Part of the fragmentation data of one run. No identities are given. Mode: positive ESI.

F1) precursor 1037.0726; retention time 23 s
Peak m/z = 57.8909,112.8936,115.0857,116.0678,155.0423,156.0410,174.0318,190.0107,227.9358,307.0525,705.4172,922.0070,923.0073,924.0054
Abund = 5,5,5,100,6,5,5,15,6,5,6,52,13,6

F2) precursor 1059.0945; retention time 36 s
Peak m/z = 104.0544,121.0617,122.0784,136.0595,138.0896,139.0936,190.0088,220.0309,736.9489,826.0702,872.8786,922.0142,923.0132,924.0168
Abund = 7,70,14,18,100,7,8,6,7,7,7,27,9,7

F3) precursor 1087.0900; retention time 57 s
Peak m/z = 166.0844,228.0257,922.0086,922.5812,923.0054,924.0088,926.8384
Abund = 29,6,100,6,35,10,4

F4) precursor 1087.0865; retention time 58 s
Peak m/z = 120.0768,166.0853,167.0429,167.0848,188.0613,204.0454,205.0421,291.0551,922.0081,923.0145,924.0128
Abund = 10,20,5,5,4,4,4,5,100,21,3

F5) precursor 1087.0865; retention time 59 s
Peak m/z = 110.9144,120.0782,147.1127,166.0833,175.1157,204.0397,241.0296,241.9899,780.3902,922.0076,923.0075,924.0218
Abund = 5,4,4,30,5,7,5,6,5,100,20,5

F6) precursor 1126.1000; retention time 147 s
Peak m/z = 52.0043,144.0824,188.0683,189.0974,201.0766,205.0947,206.1019,227.0767,274.0955,611.1551,848.0100,922.0106,933.2574,950.8593
Abund = 8,10,29,8,11,100,18,8,9,8,9,22,8,9

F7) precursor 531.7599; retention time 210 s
Peak m/z = 110.0664,185.0921,203.1020,204.1012,212.1460,244.1304,272.1230,290.1346,298.1707,400.1864,472.2134,482.2660,500.2709,518.2203
Abund = 11,12,100,13,10,14,21,18,10,13,9,9,14,12

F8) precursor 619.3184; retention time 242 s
Peak m/z = 84.0767,120.0774,132.0985,171.1117,215.1374,216.1418,219.1467,247.1417,302.1715,316.1087,354.1692,362.1665,371.1992,399.1797
Abund = 10,19,12,13,100,12,21,11,18,9,9,29,10,10

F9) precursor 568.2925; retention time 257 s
Peak m/z = 120.0788,136.0733,159.0915,192.1079,215.1360,216.1388,249.1173,249.1556,263.1436,375.7597,394.2069,412.1962,414.2201,429.2190
Abund = 20,24,17,18,100,20,14,12,23,12,14,16,13,18

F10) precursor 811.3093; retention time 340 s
Peak m/z = 175.1001,207.9648,210.0771,240.0033,425.1368,425.1895,425.8066,426.1397,426.1977,427.1333,428.8433,616.1884,660.4630,687.3419
Abund = 7,7,8,9,100,17,7,16,8,13,7,7,7,7

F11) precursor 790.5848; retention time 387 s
Peak m/z = 109.0550,117.0874,125.0003,175.1300,184.0738,188.0821,233.1736,251.1820,324.2258,363.2012,437.2014,606.5443,617.1512,788.5829
Abund = 16,15,14,33,100,18,20,13,15,15,13,13,14,14

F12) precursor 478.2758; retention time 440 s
Peak m/z = 95.0770,115.0432,132.0993,136.9322,139.1058,153.1301,223.0941,267.2686,310.3090,341.3047,342.3078,417.2280,427.3297,478.2802
Abund = 8,9,8,8,7,7,7,10,22,100,11,7,7,27

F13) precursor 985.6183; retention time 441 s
Peak m/z = 205.0822,342.1852,443.2445,461.2613,462.2713,482.2574,482.3207,483.3337,504.3037,505.3067,526.2843,554.2620,604.5292,853.0944
Abund = 4,5,4,14,6,4,11,5,100,26,5,4,5,4

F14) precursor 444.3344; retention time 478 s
Peak m/z = 135.0075,135.1161,140.9963,174.1071,174.1517,176.9409,309.2755,345.2737,348.2869,365.1582,407.2227,410.3617,426.3151,444.3396
Abund = 19,20,21,25,17,22,18,15,16,16,18,16,18,100

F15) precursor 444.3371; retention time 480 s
Peak m/z = 91.0480,133.0994,140.0732,149.0251,161.0977,163.0286,165.0144,166.0656,213.9671,235.1071,274.0625,371.3836,388.3286,444.3348
Abund = 28,23,29,27,26,24,28,24,24,31,29,28,24,100

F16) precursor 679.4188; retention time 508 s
Peak m/z = 151.0560,267.1208,307.1573,323.1931,353.2610,376.1764,380.2433,415.1746,419.2647,434.1842,435.2102,437.2529,540.4439,679.4154
Abund = 5,6,5,7,6,5,5,5,5,5,5,5,5,100

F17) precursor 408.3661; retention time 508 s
Peak m/z = 120.0909,121.0929,124.9984,126.0582,133.0879,158.1069,184.0701,195.1203,248.2430,264.2641,269.1129,274.9850,290.2118,292.2947
Abund = 12,13,37,14,17,13,100,22,13,24,13,13,12,14

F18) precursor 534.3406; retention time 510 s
Peak m/z = 89.1067,93.0718,169.1283,184.0662,193.1263,222.1071,229.1202,257.2272,414.2451,422.2202,422.2798,423.2120,507.2779,534.3383
Abund = 15,13,12,11,13,11,12,12,11,32,12,19,11,100

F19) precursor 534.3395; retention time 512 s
Peak m/z = 86.0927,117.0670,121.0624,165.0847,177.1104,179.1693,184.0700,290.2358,422.2110,423.2199,458.3604,478.2809,479.3248,534.3395
Abund = 11,9,11,10,11,11,10,10,25,16,10,16,11,100

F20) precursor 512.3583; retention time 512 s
Peak m/z = 99.0383,109.0260,127.0355,145.0482,182.0805,184.0717,200.1270,238.1425,266.1393,284.1462,294.2019,326.1591,396.2694,438.2810
Abund = 29,26,24,25,32,25,89,100,46,30,27,31,19,19

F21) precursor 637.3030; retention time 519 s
Peak m/z = 117.0899,147.1144,239.0406,242.2784,243.0868,337.0260,393.0862,469.1213,525.1799,526.1834,581.2428,582.2436,583.2489,637.3064
Abund = 9,13,6,8,6,21,28,6,37,16,100,44,7,27

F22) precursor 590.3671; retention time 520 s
Peak m/z = 116.0668,154.0812,177.0882,183.0563,190.1205,205.0857,223.0957,234.1498,235.1533,280.1530,337.1265,418.2201,530.3514,590.3624
Abund = 18,18,30,19,18,27,57,22,21,27,19,19,37,100

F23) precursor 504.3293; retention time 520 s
Peak m/z = 123.0036,125.1004,133.0599,166.0838,179.0661,181.1223,197.0780,198.0847,208.1303,236.1246,388.2432,392.2014,393.2059,504.3298
Abund = 15,15,26,24,35,17,100,19,21,15,18,23,23,70

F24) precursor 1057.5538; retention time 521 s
Peak m/z = 88.9042,305.9257,340.2508,360.4188,416.2911,418.1954,421.2559,421.3340,422.2595,423.2661,423.3101,444.8513,545.9131,756.5324
Abund = 6,8,7,7,7,7,100,14,61,10,9,9,6,7

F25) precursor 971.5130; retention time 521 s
Peak m/z = 201.1165,335.2180,336.2225,337.2210,581.2357,637.3009,638.3100,659.2866,660.3047,661.2808,723.4838,782.5684,798.5272,853.6747
Abund = 7,100,30,14,11,10,9,46,17,10,8,9,8,9

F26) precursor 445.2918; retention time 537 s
Peak m/z = 109.0924,110.0642,135.0423,151.1294,175.0713,181.0500,182.0547,184.0743,191.0984,238.1255,333.1661,334.1629,389.2313,445.2916
Abund = 6,6,7,6,9,9,6,6,6,6,18,7,19,100

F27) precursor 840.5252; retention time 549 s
Peak m/z = 113.8587,164.0025,184.0720,185.0794,562.5159,577.5129,723.4836,724.5018,777.4624,778.6089,780.6075,783.5687,837.6946,840.5239
Abund = 13,19,100,17,13,29,26,14,14,14,18,17,19,13

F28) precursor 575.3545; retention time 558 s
Peak m/z = 123.1140,184.0682,205.0819,233.0787,251.0936,291.0775,351.1043,403.2109,463.2296,464.2422,515.3338,572.3829,573.3999,575.3536
Abund = 11,9,13,12,51,9,10,16,54,11,20,13,9,100

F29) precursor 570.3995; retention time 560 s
Peak m/z = 177.0902,187.0753,189.0850,205.0823,206.0850,223.0971,233.0788,251.0902,252.0933,253.0991,269.0988,270.1033,460.2617,487.3001
Abund = 11,9,9,27,9,13,12,100,19,8,23,10,9,7

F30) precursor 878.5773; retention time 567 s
Peak m/z = 283.9952,415.1726,416.1788,471.2351,527.3046,528.3024,564.2341,581.2383,582.2496,583.3620,619.2851,637.2884,693.3666,749.4197
Abund = 32,75,47,84,100,32,36,50,32,29,33,40,33,46

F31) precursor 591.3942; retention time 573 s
Peak m/z = 134.0945,153.0465,177.0833,254.0679,265.1040,307.1679,416.0595,423.1895,478.2802,479.2654,480.2669,501.7947,534.3453,591.3938
Abund = 12,13,18,12,16,12,14,12,59,22,20,12,14,100

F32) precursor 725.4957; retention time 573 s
Peak m/z = 184.0705,277.1528,300.1631,306.1714,318.1678,320.1688,328.1555,346.1631,347.1687,366.1947,420.2367,436.3100,476.3026,725.4929
Abund = 58,20,35,49,31,17,37,100,28,25,38,18,18,22

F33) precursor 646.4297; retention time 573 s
Peak m/z = 177.0896,205.0847,223.0961,234.1455,241.1055,283.1168,320.1497,416.2082,532.2870,584.3978,586.4099,589.3694,644.4121,646.4288
Abund = 18,21,66,27,47,48,39,20,22,20,20,25,100,88

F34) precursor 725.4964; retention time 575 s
Peak m/z = 119.0822,184.0706,300.1540,306.1693,318.1685,324.1770,328.1510,346.1645,347.1693,364.1736,365.1732,366.1858,402.2254,420.2370
Abund = 20,31,26,70,22,26,22,100,34,61,24,53,21,55

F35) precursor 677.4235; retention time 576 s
Peak m/z = 261.0775,279.0862,280.0808,297.0904,505.2774,506.2777,534.4457,561.3439,565.3010,617.3982,617.4630,618.4055,619.4069,677.4212
Abund = 9,10,6,6,29,9,8,8,8,17,6,19,6,100

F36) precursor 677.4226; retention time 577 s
Peak m/z = 218.1193,235.0963,261.0801,279.0851,280.0853,297.0964,505.2754,506.2825,565.3038,617.4019,618.4082,674.4572,675.4587,677.4235
Abund = 4,3,7,19,4,4,19,6,11,37,8,9,5,100

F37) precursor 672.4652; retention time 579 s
Peak m/z = 145.0601,169.0506,189.0882,207.0983,215.0666,233.0784,235.0942,251.0910,279.0853,280.0913,297.0954,298.1045,353.1559,670.4296
Abund = 8,10,15,20,10,11,30,21,100,13,54,12,17,28

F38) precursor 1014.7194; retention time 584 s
Peak m/z = 184.0689,236.1285,254.1416,477.3181,478.3251,555.4245,556.4117,558.3747,559.3809,560.3917,561.3918,562.4008,563.3531,564.3582
Abund = 4,4,4,22,9,4,4,11,5,100,44,7,11,6

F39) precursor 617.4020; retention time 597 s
Peak m/z = 104.1012,177.1130,283.1809,292.1557,332.1918,372.2352,375.1634,393.1514,394.1485,505.2765,506.2840,615.5212,615.5873,617.3999
Abund = 8,9,7,8,7,8,10,15,10,25,10,9,25,100

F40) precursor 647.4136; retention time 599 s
Peak m/z = 84.0756,97.0603,100.1100,235.1313,263.1295,264.2657,265.2704,281.1358,347.1938,475.2573,476.2657,587.3962,645.5034,647.4130
Abund = 16,16,16,30,30,34,19,29,16,18,23,40,19,100

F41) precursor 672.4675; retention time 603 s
Peak m/z = 221.0831,233.0758,235.0925,237.0763,239.0892,261.0703,279.0864,280.0872,290.1549,297.0938,317.1335,353.1599,354.1590,386.2207
Abund = 34,35,29,29,56,30,100,53,37,35,33,85,27,28

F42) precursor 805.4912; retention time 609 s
Peak m/z = 146.9805,184.0726,185.0772,365.1891,415.1741,416.1772,471.2367,472.2410,527.3058,528.3057,592.3876,623.4988,731.3981,746.5085
Abund = 13,100,11,6,28,8,10,11,29,7,7,11,7,7

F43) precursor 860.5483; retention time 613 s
Peak m/z = 184.0699,212.1336,321.1333,362.1864,378.1895,379.1914,381.1463,416.2175,495.2861,527.2994,575.5002,798.5002,800.5355,860.5457
Abund = 17,20,47,24,24,27,20,23,18,21,25,21,23,100

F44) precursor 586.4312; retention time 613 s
Peak m/z = 121.0602,149.0551,165.0502,167.0676,177.0883,193.0474,211.0596,212.0633,213.0726,253.0669,268.1220,335.2172,337.2357,545.3640
Abund = 13,17,22,14,17,33,100,17,37,13,17,35,16,14

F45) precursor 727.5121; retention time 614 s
Peak m/z = 107.0795,109.0634,137.1295,146.9765,184.0705,200.1282,229.1414,241.0673,279.0864,305.1508,341.1938,347.2311,407.1975,471.0615
Abund = 14,16,16,19,100,13,18,15,14,15,14,13,15,14

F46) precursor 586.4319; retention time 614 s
Peak m/z = 165.0544,193.0496,193.1149,195.0638,211.0573,212.0601,213.0763,214.0773,225.0775,226.0884,335.2222,416.2789,545.3574,584.6105
Abund = 15,27,12,15,100,25,17,14,18,12,19,13,16,21

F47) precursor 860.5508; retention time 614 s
Peak m/z = 111.1116,142.0616,184.0712,283.0205,283.9987,321.1302,342.7819,378.1906,379.1952,780.5483,794.6056,856.5674,858.5313,860.5476
Abund = 23,27,60,28,27,32,24,28,30,27,22,28,27,100

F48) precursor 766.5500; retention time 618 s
Peak m/z = 101.0680,184.0722,185.0730,186.0758,305.1507,332.1471,334.1617,343.2029,352.1709,361.2123,389.2068,394.1870,445.2688,723.4846
Abund = 39,100,31,13,11,13,18,12,20,22,20,12,11,12

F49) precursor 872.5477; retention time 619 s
Peak m/z = 184.0794,326.1801,354.1614,373.1852,390.1877,391.1935,447.2473,465.2707,808.5718,812.5360,813.5542,814.5477,815.5734,872.5472
Abund = 9,11,8,5,8,13,7,6,6,7,16,7,6,100

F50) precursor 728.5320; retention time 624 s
Peak m/z = 97.0978,153.0516,184.0711,207.1002,219.1718,235.0941,261.0744,279.0851,280.0891,297.0963,315.1055,321.1534,336.1420,337.2799
Abund = 22,20,100,17,15,14,31,80,23,60,13,17,15,16

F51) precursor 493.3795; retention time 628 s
Peak m/z = 77.0349,109.0663,132.0993,135.0469,157.0988,181.0474,186.9959,405.3251,406.3285,433.3214,434.3183,451.3309,452.3337,493.3743
Abund = 11,32,11,11,16,23,13,100,21,52,26,24,18,14

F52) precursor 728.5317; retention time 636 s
Peak m/z = 89.0581,162.1041,184.0707,207.1027,227.2350,233.0788,261.0692,279.0840,280.0917,297.0959,298.1004,336.1388,339.2829,363.2627
Abund = 11,11,47,15,11,12,13,65,16,100,20,26,11,11

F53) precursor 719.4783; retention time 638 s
Peak m/z = 184.0703,252.2652,264.2675,282.2763,308.2911,518.4922,519.4943,536.4974,577.5200,578.5220,607.3521,636.4971,716.5073,719.4750
Abund = 39,27,53,15,15,22,13,18,24,16,18,15,14,100

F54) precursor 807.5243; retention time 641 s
Peak m/z = 145.0792,166.0914,175.1320,184.0735,661.4543,705.5270,731.5521,738.5426,739.5377,747.4908,749.5082,804.5643,805.5194,807.5198
Abund = 27,30,25,46,25,25,25,38,26,28,25,32,56,100

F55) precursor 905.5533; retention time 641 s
Peak m/z = 86.0926,203.1256,303.1674,349.1296,367.1310,429.0880,463.2200,739.5352,780.5585,843.5974,901.5927,902.5933,903.6010,905.5536
Abund = 15,16,16,31,21,25,15,34,20,21,16,74,48,100

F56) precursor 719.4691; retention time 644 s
Peak m/z = 111.1138,184.0728,221.0802,249.0775,252.2676,264.2681,265.2641,267.0841,285.0969,518.4905,577.5186,605.5514,661.4643,719.4738
Abund = 15,23,22,15,19,91,16,42,43,25,30,18,28,100

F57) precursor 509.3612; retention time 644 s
Peak m/z = 123.0722,137.0924,238.1320,245.1650,256.2626,273.8068,285.1148,287.1828,327.3047,397.2370,398.2382,469.3350,470.3202,509.3572
Abund = 15,13,15,13,15,13,12,14,16,44,15,17,15,100

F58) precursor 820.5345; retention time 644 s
Peak m/z = 146.9821,184.0713,259.0927,301.9234,323.1079,392.1726,640.6005,759.4920,816.5583,817.5664,817.6354,817.6868,818.5803,818.6780
Abund = 17,100,25,16,21,20,16,24,33,16,17,16,26,24

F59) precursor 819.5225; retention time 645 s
Peak m/z = 184.0721,185.0730,283.1191,284.1118,305.1012,307.1140,323.1110,379.1710,647.3735,759.4991,815.5483,816.5641,817.5595,819.5196
Abund = 65,17,21,18,17,17,40,26,18,21,20,79,33,100

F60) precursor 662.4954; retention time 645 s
Peak m/z = 124.0842,207.0974,215.1411,264.2686,326.1212,548.3450,550.3714,551.3688,553.3682,603.6315,659.4524,660.4821,660.6457,662.4945
Abund = 23,19,21,36,26,24,66,25,30,21,26,64,85,100

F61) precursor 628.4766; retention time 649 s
Peak m/z = 149.0566,177.0527,193.0486,195.0667,211.0507,221.0406,223.0626,239.0523,240.0600,241.0697,257.0636,295.1138,297.1328,297.2845
Abund = 27,18,14,26,13,24,18,100,21,16,15,35,27,14

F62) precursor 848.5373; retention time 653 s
Peak m/z = 99.0723,138.0969,146.9817,161.1103,339.1052,418.1821,597.4736,721.4855,780.5482,781.5668,781.6456,782.5669,845.5333,848.5472
Abund = 21,22,36,23,23,32,25,39,100,27,26,69,56,31

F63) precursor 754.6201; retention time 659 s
Peak m/z = 104.1055,163.0749,181.0518,182.0427,184.0723,209.0803,253.0709,254.0708,271.0820,279.0863,297.0931,353.1524,495.3400,656.5759
Abund = 3,5,5,4,100,5,35,6,5,3,4,4,4,5

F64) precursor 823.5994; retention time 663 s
Peak m/z = 283.1190,316.1536,334.1634,335.1712,350.1603,352.1742,353.1721,374.1610,375.1629,392.1726,393.1690,430.2238,746.5543,820.5587
Abund = 26,20,100,21,24,53,20,84,65,24,19,20,19,22

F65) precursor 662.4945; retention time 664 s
Peak m/z = 134.0852,135.1115,249.1644,290.1642,308.1818,420.2390,448.3136,466.3037,477.3172,550.3698,551.3802,659.4523,660.6448,662.4951
Abund = 7,6,7,6,9,7,7,7,7,21,9,8,15,100

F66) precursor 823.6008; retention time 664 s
Peak m/z = 184.0725,284.1648,302.1655,330.1667,332.1486,334.1637,352.1732,355.1388,374.1575,375.1624,389.2046,448.2294,464.2978,819.5203
Abund = 36,29,32,28,25,89,80,35,75,40,26,100,28,35

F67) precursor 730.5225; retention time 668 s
Peak m/z = 184.0704,239.0920,264.2706,279.0867,294.1313,295.1364,297.0974,391.2793,409.2144,477.3188,673.4684,727.5245,728.4700,730.5240
Abund = 32,13,19,25,42,12,20,30,17,27,13,12,15,100

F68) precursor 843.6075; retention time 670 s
Peak m/z = 146.9750,213.1081,217.1033,261.1684,374.1485,409.2565,649.4730,722.4855,780.5500,782.5592,783.5798,784.5948,840.5623,843.6052
Abund = 22,17,26,24,20,18,21,22,51,35,28,33,17,100

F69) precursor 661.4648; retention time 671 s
Peak m/z = 97.1039,147.0135,264.2658,335.3156,339.2950,377.2759,390.1381,448.3220,477.3170,490.3205,658.5073,659.5029,659.6528,661.4636
Abund = 15,14,14,15,17,14,15,16,20,16,18,15,15,100

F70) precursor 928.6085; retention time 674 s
Peak m/z = 127.0844,157.1158,229.1436,264.1817,372.1805,390.1878,391.1931,450.2141,676.4604,782.5699,868.5836,925.6446,925.6934,928.6050
Abund = 15,15,18,14,25,27,13,12,12,12,13,24,15,100

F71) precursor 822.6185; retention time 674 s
Peak m/z = 70.0470,99.0866,101.0674,124.0851,184.0744,248.0201,283.2604,332.1474,334.1635,352.1676,389.2057,390.2004,445.2650,820.5439
Abund = 19,21,100,31,50,21,20,24,39,32,74,26,29,21

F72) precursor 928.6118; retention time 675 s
Peak m/z = 120.0670,124.0871,305.9793,344.1964,360.1315,372.1895,391.1929,405.2400,734.4749,735.4234,799.5324,925.5942,926.7118,928.6138
Abund = 14,24,14,18,14,14,26,14,14,15,15,20,14,100

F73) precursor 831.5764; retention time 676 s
Peak m/z = 86.0963,184.0735,231.1006,277.1036,295.1174,334.1603,337.1235,346.1685,355.1306,416.0422,773.5131,828.5551,829.5681,831.5796
Abund = 27,43,25,40,72,36,41,25,25,31,31,81,55,100

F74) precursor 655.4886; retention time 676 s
Peak m/z = 107.0815,138.0925,147.0156,191.1259,197.0829,223.0616,225.0729,261.2279,263.1131,306.2419,339.2801,352.2435,544.3574,655.4891
Abund = 19,16,18,15,17,16,56,18,23,14,20,15,22,100

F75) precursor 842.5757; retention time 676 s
Peak m/z = 106.9685,124.0826,184.0679,309.1359,324.1082,328.1504,477.3125,599.5024,670.3969,780.5880,781.5552,782.5611,784.5821,842.5714
Abund = 9,10,9,12,13,9,10,10,9,11,12,17,10,100

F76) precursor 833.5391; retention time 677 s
Peak m/z = 184.0731,239.0949,277.1065,295.1212,296.1194,299.0632,346.1614,364.1803,467.2592,538.3656,829.5663,830.5737,831.5800,833.5354
Abund = 38,18,28,24,20,21,41,47,18,19,17,95,100,59

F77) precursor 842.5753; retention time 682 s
Peak m/z = 184.0704,300.1547,301.1547,318.1648,328.1538,346.1658,347.1696,364.1762,365.2140,366.1791,782.5604,783.5562,784.5756,842.5751
Abund = 3,4,3,5,3,14,5,3,3,3,9,3,4,100

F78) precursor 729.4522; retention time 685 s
Peak m/z = 89.1047,184.0732,225.0757,243.0830,302.0926,339.2911,454.3564,489.3148,546.3729,658.5032,661.4641,662.4633,663.4708,667.5391
Abund = 14,23,19,17,13,13,12,17,14,15,100,55,23,23

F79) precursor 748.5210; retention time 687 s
Peak m/z = 233.0813,251.0892,252.0949,302.1357,320.1489,321.1481,338.1564,667.5281,688.5059,709.3887,710.3824,744.5442,745.5407,748.5247
Abund = 12,31,10,17,100,17,17,10,16,28,13,12,12,38

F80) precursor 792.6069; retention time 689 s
Peak m/z = 120.9618,164.0033,165.0116,171.9683,184.0709,186.0777,265.1882,283.2578,289.1057,293.1895,655.5581,788.6299,789.6259,790.5375
Abund = 23,24,15,18,100,35,21,16,15,18,18,30,17,16

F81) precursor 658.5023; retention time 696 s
Peak m/z = 151.0732,161.0552,207.0635,208.0648,216.9257,225.0735,226.0753,243.0830,337.1996,489.3171,546.3745,549.3305,656.4807,658.5004
Abund = 8,10,17,7,12,100,9,13,8,8,8,10,14,21

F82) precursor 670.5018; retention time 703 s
Peak m/z = 87.0378,181.0448,204.1356,205.1358,239.0931,276.1202,277.1213,278.1252,446.2508,447.2524,558.3768,559.3741,560.3690,670.5020
Abund = 3,3,3,3,2,4,4,2,6,3,20,12,2,100

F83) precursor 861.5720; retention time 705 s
Peak m/z = 110.0643,197.0971,217.1079,222.1246,292.0898,293.1746,307.1230,309.1049,311.1117,389.1527,633.6108,689.8311,858.6002,861.5667
Abund = 24,24,25,24,25,44,24,24,37,29,27,25,30,100

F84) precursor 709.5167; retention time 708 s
Peak m/z = 124.0842,125.0800,176.0701,359.1863,476.3408,483.2727,494.3433,530.3698,548.3926,604.5317,646.4659,706.5308,707.4501,707.5292
Abund = 100,15,14,15,14,14,16,14,18,15,15,36,17,24

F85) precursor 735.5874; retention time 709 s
Peak m/z = 184.0761,251.1414,257.1281,279.1304,364.2451,391.1641,391.2589,392.2534,409.2681,493.7958,521.3898,623.4675,651.5610,733.5460
Abund = 31,19,20,17,17,15,100,22,18,18,26,18,18,16

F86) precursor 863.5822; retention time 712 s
Peak m/z = 145.1059,294.1778,311.1081,312.1133,334.1624,351.1065,360.1421,367.1776,521.3892,575.3564,809.4681,859.6092,861.5691,863.5824
Abund = 14,13,23,16,15,16,16,15,19,13,16,30,31,100

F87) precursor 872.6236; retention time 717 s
Peak m/z = 175.1345,204.1755,306.1100,319.2236,323.1080,365.1209,435.2398,509.3084,511.2887,553.3509,812.5145,814.5654,870.6025,872.6242
Abund = 17,15,15,15,30,16,16,20,15,15,15,16,45,100

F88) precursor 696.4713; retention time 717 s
Peak m/z = 148.1386,149.0926,455.1979,456.2286,456.2647,511.2554,512.2638,567.3226,568.3261,623.3828,624.3952,693.5265,694.5376,694.6172
Abund = 14,33,35,15,16,32,16,72,33,100,35,34,14,22

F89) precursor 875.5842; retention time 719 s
Peak m/z = 146.9871,220.0354,324.1140,325.1207,379.2104,625.5070,750.5535,807.5475,807.7339,811.6028,871.6064,872.6251,873.6331,875.5900
Abund = 14,14,16,22,15,15,14,14,15,17,16,77,61,100

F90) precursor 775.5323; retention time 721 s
Peak m/z = 147.0085,184.0698,219.0668,249.0789,265.0662,267.0865,278.3183,285.1020,286.1044,597.4905,661.6600,663.4181,773.5876,775.5316
Abund = 5,13,5,6,7,12,5,8,6,7,5,5,7,100

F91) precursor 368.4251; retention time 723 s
Peak m/z = 80.9430,151.1446,169.1314,198.1202,213.1140,217.0995,252.1459,254.1416,255.1186,269.1400,312.1360,324.3270,325.3280,368.4250
Abund = 9,8,10,10,10,10,10,9,13,14,8,19,9,100

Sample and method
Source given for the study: Homo sapiens
Acquired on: maXis
Preparation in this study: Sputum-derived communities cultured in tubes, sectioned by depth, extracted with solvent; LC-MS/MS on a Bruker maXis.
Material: sputum culture section
Treatment: tobramycin
Study: 3D WinCF Tubes
